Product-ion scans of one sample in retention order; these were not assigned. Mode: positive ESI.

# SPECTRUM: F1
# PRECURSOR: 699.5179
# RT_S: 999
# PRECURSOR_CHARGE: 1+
m/z	Intensity
137.1317	3.7
149.1316	2.7
243.1371	2.2
301.1406	5.7
319.2263	6.4
325.2135	2.7
335.2579	3.8
343.2216	3.0
361.2322	2.7
421.2874	4.6
421.3092	2.7
485.3951	3.2
499.4142	5.2
572.4357	2.7
583.4741	3.0
592.2545	2.7
631.4867	6.3
639.4973	100.0
640.4993	12.9
653.5093	3.3
661.5352	2.2
699.5191	53.9

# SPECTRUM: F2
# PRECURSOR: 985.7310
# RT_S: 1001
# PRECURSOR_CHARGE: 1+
m/z	Intensity
319.2221	2.7
405.2571	4.9
435.2330	2.8
559.3625	6.1
631.4149	2.8
641.5325	2.9
671.4868	4.5
673.5048	4.3
731.4977	3.4
743.4992	3.3
813.5803	4.5
825.5899	3.3
831.5935	4.1
855.5975	11.5
856.6083	2.7
857.6122	11.9
873.6424	3.1
897.6407	17.3
898.6436	3.2
967.7177	10.3
968.7254	4.3
985.7308	100.0

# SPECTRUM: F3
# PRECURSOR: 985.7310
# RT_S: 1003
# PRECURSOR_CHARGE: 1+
m/z	Intensity
347.2204	2.2
519.3660	2.3
523.2883	2.9
559.3592	2.2
573.3701	2.4
671.4810	2.1
675.5173	2.7
685.4638	2.1
743.5063	5.3
785.5497	2.7
797.5891	2.7
837.5867	3.2
842.6266	2.1
855.5970	9.6
856.5913	2.2
857.6077	9.0
884.6278	2.1
897.6434	14.2
898.6439	4.1
949.7020	2.3
967.7186	9.3
985.7312	100.0

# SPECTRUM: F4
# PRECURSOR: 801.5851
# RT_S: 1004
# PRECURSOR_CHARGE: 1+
m/z	Intensity
247.1312	2.8
286.1726	4.1
301.2139	4.1
335.2197	4.1
487.3366	2.8
489.2412	2.5
489.3835	2.4
503.3680	2.8
505.3482	3.5
506.3470	1.8
545.3430	5.5
546.3468	1.8
573.3843	2.2
613.4804	3.4
643.4522	2.4
647.4483	2.0
659.5192	2.8
665.5159	1.9
673.4627	27.0
674.4641	10.5
699.4749	3.9
801.5856	100.0

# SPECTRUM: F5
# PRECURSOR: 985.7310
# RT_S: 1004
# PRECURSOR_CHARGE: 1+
m/z	Intensity
393.1856	2.6
399.2075	3.2
492.2644	2.6
543.3603	2.8
629.3971	3.4
701.4556	4.4
705.4890	3.0
715.4800	2.8
743.5060	11.7
757.5190	2.8
767.5035	3.1
784.6149	3.6
837.5826	3.4
839.6179	2.7
855.5984	10.5
856.5973	3.0
857.6107	14.7
883.6241	2.7
897.6395	13.7
967.7212	4.4
968.7131	3.3
985.7306	100.0

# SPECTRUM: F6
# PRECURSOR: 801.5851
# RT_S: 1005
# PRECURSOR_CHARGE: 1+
m/z	Intensity
207.0980	1.9
211.0931	3.3
279.2356	1.8
319.2226	3.4
393.2550	3.0
405.2230	2.3
421.2587	2.4
487.3459	1.3
499.1901	2.4
505.3517	3.0
506.3498	2.3
517.3127	2.1
533.3834	1.9
545.3482	2.3
587.3545	3.2
603.5521	1.5
613.4824	4.9
618.4466	1.8
629.4365	1.8
673.4633	26.7
674.4645	4.5
801.5859	100.0

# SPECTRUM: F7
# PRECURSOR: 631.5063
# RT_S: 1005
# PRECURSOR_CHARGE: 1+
m/z	Intensity
66.0472	2.3
109.0988	3.4
313.2733	6.7
319.2244	15.3
327.2226	2.0
353.2281	100.0
375.2528	7.7
377.2452	2.1
403.2778	3.0
466.3399	3.0

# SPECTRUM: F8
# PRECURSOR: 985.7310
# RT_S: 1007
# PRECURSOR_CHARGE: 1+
m/z	Intensity
504.3721	4.1
541.3431	4.0
559.3568	2.6
655.4932	2.5
701.4586	2.6
703.4747	5.3
725.4601	4.3
725.4902	3.0
743.5060	15.7
814.5892	3.6
829.6160	3.1
835.5767	2.5
837.5810	5.4
855.5972	24.7
856.5917	2.8
856.6390	5.0
857.6106	6.3
858.6126	5.8
897.6444	10.7
967.7195	7.4
968.7261	4.9
985.7308	100.0

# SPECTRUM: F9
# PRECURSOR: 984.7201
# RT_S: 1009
m/z	Intensity
133.0964	4.2
207.0972	4.2
473.2821	4.4
492.2932	4.5
642.4049	4.9
657.5014	4.8
715.5050	9.6
725.4846	8.2
742.4924	11.6
743.5075	4.9
829.6020	4.4
854.5835	8.9
855.5887	14.1
856.6027	14.2
857.6157	9.3
879.6571	5.1
896.6373	5.9
938.6686	4.6
948.7037	4.4
966.6967	5.0
967.7209	7.2
984.7191	100.0

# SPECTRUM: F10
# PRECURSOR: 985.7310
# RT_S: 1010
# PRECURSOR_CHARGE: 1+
m/z	Intensity
321.2386	3.4
489.2868	2.5
655.4868	2.4
671.4879	2.3
685.4600	3.4
687.4758	2.3
687.5223	2.7
743.5109	5.8
757.5292	3.7
813.5861	3.4
829.6081	5.5
830.6251	2.7
831.5971	3.0
839.6021	2.7
843.5950	3.8
855.5978	9.2
856.6343	5.3
857.6097	13.2
885.6549	2.6
897.6371	4.1
967.7209	6.5
985.7310	100.0

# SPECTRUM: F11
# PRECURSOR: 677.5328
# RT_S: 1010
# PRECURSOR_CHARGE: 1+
m/z	Intensity
125.0180	9.0
138.0282	62.1
198.0495	45.9
211.0578	76.8
225.0719	11.2
226.0831	11.9
235.1308	9.2
291.1947	9.8
295.1520	11.8
323.1863	11.3
349.2687	9.2
365.2317	14.0
393.2628	11.7
435.3079	100.0
449.3222	18.4
477.3557	23.1
491.3681	14.9
503.0517	10.5
505.3853	28.6
535.4003	16.2
659.5220	52.1
677.5320	60.8

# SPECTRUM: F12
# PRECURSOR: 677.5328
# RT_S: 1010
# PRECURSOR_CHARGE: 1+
m/z	Intensity
95.0106	12.8
138.0285	91.9
139.0372	35.7
198.0502	35.5
211.0572	51.0
267.1199	21.7
295.1505	16.8
309.1668	16.2
323.1830	13.4
337.1996	13.5
379.2812	13.3
407.2711	13.1
422.3020	12.1
435.3085	100.0
449.3242	16.1
463.3416	14.8
477.3541	19.0
505.3845	21.9
535.3975	33.1
659.5244	42.9
660.5215	10.7
677.5289	59.0

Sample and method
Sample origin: Austrobuxus carunculatus
Study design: Ethyl acetate extract of Austrobuxus carunculatus fruit was analysed by data-dependent LC-MS/MS in positive ionisation mode for natural product profiling. No comparison groups are defined.
Preparation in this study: Fruit extracted with ethyl acetate; Agilent 6540 Q-TOF LC-MS/MS, DDA, positive ionisation.
Material: fruit
Extract: ethyl acetate
Method: Agilent 6540 Q-TOF, DDA, positive mode
Dataset: Austrobuxus carunculatus submission
MassIVE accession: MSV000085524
